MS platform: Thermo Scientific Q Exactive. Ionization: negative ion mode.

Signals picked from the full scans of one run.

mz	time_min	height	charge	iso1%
268.924	17.12	2.0e5	-	-
232.965	17.12	1.5e5	-	-
428.940	17.12	1.5e5	-	-
402.916	17.12	1.4e5	-	-
173.957	17.12	1.2e5	-	-
484.919	17.12	9.9e4	-	-
164.978	17.12	7.6e4	-	-
261.979	17.12	7.5e4	-	-
242.965	17.12	7.1e4	-	-
174.955	17.12	6.9e4	-	-
101.981	17.13	3.4e5	-	-
490.915	17.13	2.4e5	-	-
305.196	17.13	1.6e5	-	-
564.874	17.13	1.5e5	-	-
540.969	17.13	1.2e5	-	-
299.006	17.13	1.1e5	-	-
580.848	17.13	9.8e4	-	-
616.908	17.13	9.6e4	-	-
410.904	17.13	9.3e4	-	-
435.944	17.13	9.1e4	-	-
223.128	17.14	3.6e5	-	-
130.060	17.14	2.7e5	-	-
248.985	17.14	2.6e5	-	-
181.088	17.14	2.0e5	-	-
556.887	17.14	1.7e5	-	-
564.931	17.14	1.6e5	-	-
712.906	17.14	1.2e5	-	-
288.978	17.14	1.1e5	-	-
271.946	17.14	9.7e4	-	-
427.957	17.14	6.7e4	-	-
98.975	17.15	3.0e5	-	-
654.921	17.15	2.2e5	-	-
346.956	17.15	2.0e5	-	-
436.928	17.15	1.6e5	-	-
354.925	17.15	1.6e5	-	-
232.925	17.15	1.2e5	-	-
140.981	17.15	9.1e4	-	-
544.940	17.15	8.7e4	-	-
137.036	17.15	8.3e4	-	-
594.925	17.15	6.8e4	-	-
196.994	17.16	4.3e5	-	-
458.910	17.16	2.9e5	-	-
140.992	17.16	2.8e5	-	-
322.995	17.16	2.7e5	-	-
232.979	17.16	2.2e5	-	-
510.943	17.16	2.2e5	-	-
638.890	17.16	2.2e5	-	-
518.931	17.16	1.9e5	-	-
630.903	17.16	1.7e5	-	-
155.065	17.16	1.4e5	-	-
141.051	17.16	9.7e4	-	-
235.953	17.16	9.4e4	-	-
152.035	17.16	7.5e4	-	-
140.985	17.16	7.3e4	-	-
304.940	17.17	3.7e5	-	-
592.947	17.17	2.7e5	-	-
606.999	17.17	2.3e5	-	-
500.977	17.17	1.9e5	-	-
330.964	17.17	1.8e5	-	-
444.990	17.17	1.5e5	-	-
673.975	17.17	1.3e5	-	-
385.954	17.17	1.1e5	-	-
606.941	17.18	3.3e5	-	-
572.918	17.18	2.0e5	-	-
470.925	17.18	1.4e5	-	-
99.038	17.19	2.9e5	-	-
287.977	17.19	2.7e5	-	-
181.087	17.19	2.7e5	-	-
329.980	17.19	2.0e5	-	-
247.104	17.19	1.5e5	-	-
580.905	17.19	1.5e5	-	-
280.969	17.19	1.3e5	-	-
329.174	17.19	1.2e5	-	-
304.856	17.19	1.1e5	-	-
696.932	17.20	3.9e5	-	-
540.912	17.20	3.6e5	-	-
674.950	17.20	2.6e5	-	-
411.983	17.20	2.5e5	-	-
345.219	17.20	1.8e5	-	-
428.959	17.20	1.8e5	-	-
263.148	17.20	1.7e5	-	-
510.962	17.20	1.2e5	-	-
451.975	17.20	1.2e5	-	-
794.909	17.20	8.4e4	-	-
227.005	17.21	2.2e5	-	-
452.984	17.21	1.5e5	-	-
369.972	17.21	1.3e5	-	-
552.027	17.21	1.0e5	-	-
307.002	17.21	9.3e4	-	-
305.192	17.22	3.9e5	-	-
141.041	17.22	3.1e5	-	-
443.996	17.22	3.0e5	-	-
568.986	17.22	2.9e5	-	-
647.943	17.22	2.1e5	-	-
387.267	17.22	1.8e5	-	-
720.893	17.22	1.7e5	-	-
138.988	17.22	1.7e5	-	-
353.949	17.22	1.4e5	-	-
592.966	17.22	1.2e5	-	-
509.968	17.23	2.1e5	-	-
